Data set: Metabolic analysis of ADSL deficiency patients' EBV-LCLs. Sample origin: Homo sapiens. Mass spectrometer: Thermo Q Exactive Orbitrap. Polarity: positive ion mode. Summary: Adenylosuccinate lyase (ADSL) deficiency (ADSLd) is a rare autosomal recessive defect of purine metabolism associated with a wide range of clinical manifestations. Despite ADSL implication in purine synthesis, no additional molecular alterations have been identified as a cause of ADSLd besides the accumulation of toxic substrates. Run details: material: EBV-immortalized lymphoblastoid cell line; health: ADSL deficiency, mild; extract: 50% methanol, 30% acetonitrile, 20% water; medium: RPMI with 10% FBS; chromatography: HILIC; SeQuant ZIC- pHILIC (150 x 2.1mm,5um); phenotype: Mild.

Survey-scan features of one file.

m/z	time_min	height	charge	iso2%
259.154	1.40	1.3e6	-	-
267.172	1.40	1.2e6	-	-
279.159	1.42	1.9e6	1	-
414.285	1.44	8.7e6	1	4
397.258	1.44	2.1e6	1	-
341.196	1.44	1.9e6	1	-
404.207	1.46	1.3e6	1	-
335.106	1.48	4.7e6	1	-
160.043	1.48	1.8e6	-	-
608.385	1.48	1.7e6	1	-
584.356	1.48	1.3e6	2	-
564.359	1.50	2.3e6	1	-
524.371	1.50	1.5e6	1	-
228.196	1.50	1.3e6	-	-
652.411	1.50	1.1e6	1	-
496.340	1.53	2.7e6	1	-
520.333	1.53	2.7e6	1	-
522.356	1.53	1.3e6	1	-
432.280	1.55	3.9e6	1	-
244.191	1.55	3.6e6	1	-
476.307	1.55	3.4e6	1	-
226.180	1.55	2.4e6	1	-
388.254	1.59	4.0e6	1	-
226.144	1.59	3.0e6	1	-
172.133	1.59	1.4e6	-	-
344.228	1.61	3.9e6	1	-
343.295	1.61	2.3e6	1	-
166.098	1.63	4.6e6	-	-
239.139	1.63	4.0e6	1	-
302.196	1.63	2.9e6	1	-
146.118	1.63	2.6e6	-	-
300.202	1.63	2.4e6	-	-
189.114	1.65	8.6e6	1	6
247.167	1.65	4.4e6	1	-
143.082	1.65	3.7e6	-	-
170.118	1.65	2.0e6	-	-
195.123	1.65	1.9e6	-	-
239.149	1.65	1.9e6	-	-
155.082	1.65	1.5e6	-	-
186.113	1.65	1.3e6	-	-
188.128	1.65	1.1e6	-	-
172.097	1.67	6.9e6	-	-
171.113	1.69	1.5e7	1	-
190.107	1.69	6.1e6	1	-
114.091	1.69	2.1e6	-	-
124.087	1.71	8.9e6	1	-
194.085	1.71	5.3e6	1	4
125.071	1.71	3.0e6	1	-
246.170	1.71	2.1e6	1	-
220.118	1.76	6.1e6	1	-
213.098	1.80	3.9e6	-	-
232.154	1.84	9.8e6	1	-
104.071	1.84	8.0e6	-	-
141.114	1.84	1.2e6	1	-
212.095	1.86	5.2e7	-	-
234.077	1.86	5.8e6	1	5
214.091	1.86	2.4e6	-	-
148.097	1.86	1.3e6	-	-
139.018	1.86	1.1e6	-	-
369.352	1.88	3.3e6	1	5
143.082	2.13	3.0e6	-	-
143.082	2.20	3.3e6	-	-
185.129	2.20	2.4e6	1	-
146.980	2.22	2.6e6	-	-
172.097	2.30	1.7e7	1	1
144.982	2.30	6.6e6	-	-
114.091	2.30	3.4e6	1	-
146.980	2.30	2.9e6	1	-
151.097	2.30	2.0e6	1	-
220.118	2.30	1.8e6	-	-
218.139	2.30	1.2e6	1	-
232.154	2.32	5.5e6	1	-
128.954	2.32	1.9e6	-	-
143.082	2.42	3.8e6	-	-
166.098	2.47	8.8e6	-	-
104.107	2.49	2.3e6	1	-
143.082	2.51	6.1e6	1	-
207.124	2.51	2.1e6	1	-
88.076	2.51	1.5e6	1	-
189.114	2.53	1.3e7	1	1
86.096	2.53	2.0e6	-	-
225.135	2.55	1.5e6	-	-
302.196	2.55	1.4e6	-	-
230.140	2.55	1.1e6	1	-
202.180	2.57	1.1e8	1	-
124.087	2.57	6.7e7	1	1
101.071	2.57	3.0e7	1	-
125.071	2.57	1.4e7	1	-
247.167	2.57	1.3e7	1	-
239.139	2.57	7.8e6	1	-
231.124	2.57	2.4e6	1	-
122.097	2.57	2.3e6	-	-
213.114	2.57	2.0e6	1	-
229.155	2.57	1.9e6	-	-
261.121	2.57	1.2e6	1	-
290.269	2.57	1.2e6	-	-
144.066	2.57	1.1e6	-	-
123.055	2.59	4.8e7	1	-
101.071	2.59	2.9e7	1	-
118.086	2.59	2.6e7	1	-
188.092	2.59	1.2e7	1	5
271.075	2.59	9.5e6	1	4
83.060	2.59	7.5e6	-	-
139.050	2.59	4.3e6	1	-
167.093	2.59	3.6e6	-	-
170.118	2.59	3.1e6	-	-
121.040	2.59	2.8e6	-	-
204.123	2.59	2.7e6	-	-
298.097	2.59	2.0e6	-	-
188.128	2.59	1.9e6	-	-
152.071	2.59	1.9e6	-	-
161.092	2.59	1.7e6	-	-
168.066	2.59	1.6e6	-	-
170.092	2.59	1.4e6	-	-
246.170	2.65	8.9e6	1	1
170.081	2.70	1.8e7	1	-
143.082	2.70	5.5e6	-	-
220.118	2.84	1.4e7	1	-
166.098	2.84	5.8e6	-	-
242.100	2.84	2.0e6	1	-
232.154	2.93	5.9e7	1	1
171.113	3.12	7.7e6	-	-
150.113	3.12	3.1e6	1	-
180.102	3.12	2.4e6	1	-
166.098	3.14	5.7e6	-	-
268.104	3.16	5.9e6	1	-
83.060	3.20	6.6e6	-	-
104.071	3.29	5.0e6	-	-
125.071	3.29	2.8e6	-	-
124.087	3.35	8.5e6	-	-
171.113	3.37	8.0e6	-	-
136.062	3.37	1.1e6	-	-
114.091	3.37	1.1e6	-	-
88.076	3.43	1.1e6	-	-
114.066	3.50	3.8e7	1	-
218.139	3.50	2.6e7	1	1
227.125	3.50	1.4e6	1	-
171.113	3.52	7.9e6	-	-
136.048	3.52	2.5e6	1	-
88.076	3.54	1.4e6	-	-
143.082	3.56	5.4e6	-	-
101.071	3.62	1.1e7	-	-
83.060	3.62	6.6e6	-	-
125.071	3.62	2.8e6	-	-
120.081	3.64	4.1e6	-	-
104.107	3.64	1.3e6	-	-
166.086	3.71	1.5e7	1	-
101.071	3.71	1.2e7	-	-
83.060	3.84	7.1e6	-	-
171.113	3.86	8.6e6	-	-
104.071	3.86	6.1e6	-	-
137.046	3.86	1.9e6	-	-
114.091	3.88	1.1e6	-	-
159.028	3.94	1.5e6	1	-
130.050	3.98	4.7e6	1	-
137.046	3.98	2.6e6	1	5
219.098	3.98	2.2e6	-	-
125.071	4.00	2.5e6	-	-
112.051	4.00	1.2e6	-	-
143.082	4.05	4.6e6	-	-
148.097	4.05	1.1e6	-	-
144.102	4.05	1.1e6	-	-
276.101	4.07	1.3e6	1	6
166.098	4.13	5.8e6	-	-
112.051	4.13	2.9e6	1	-
88.076	4.13	1.2e6	-	-
171.113	4.25	8.9e6	-	-
234.077	4.25	5.3e6	1	-
88.076	4.25	1.3e6	-	-
173.129	4.25	1.2e6	1	-
132.102	4.28	4.6e7	1	-
86.096	4.28	3.3e6	1	-
133.105	4.28	3.0e6	1	-
189.087	4.32	1.2e6	-	-
124.087	4.36	9.1e6	-	-
162.076	4.36	3.5e6	1	-
146.980	4.42	2.8e6	-	-
204.123	4.45	2.0e8	1	1
101.071	4.45	1.2e7	-	-
124.087	4.45	9.8e6	-	-
83.060	4.45	7.1e6	-	-
104.071	4.45	5.5e6	-	-
143.082	4.45	5.4e6	-	-
104.107	4.45	1.1e6	-	-
104.071	4.51	4.8e6	-	-
127.073	4.51	1.3e6	-	-
118.090	4.55	1.5e6	-	-
118.099	4.57	1.6e6	-	-
118.086	4.61	3.6e8	1	-
83.060	4.61	7.1e6	-	-
140.068	4.61	1.7e6	1	-
119.083	4.64	1.4e6	-	-
114.091	4.66	1.2e6	1	-
119.090	4.68	1.7e7	-	-
86.096	4.68	4.1e6	1	-
124.087	4.72	1.1e7	-	-
171.113	4.72	1.0e7	-	-
124.087	4.85	9.9e6	-	-
143.082	4.85	5.1e6	-	-
125.071	4.85	2.9e6	-	-
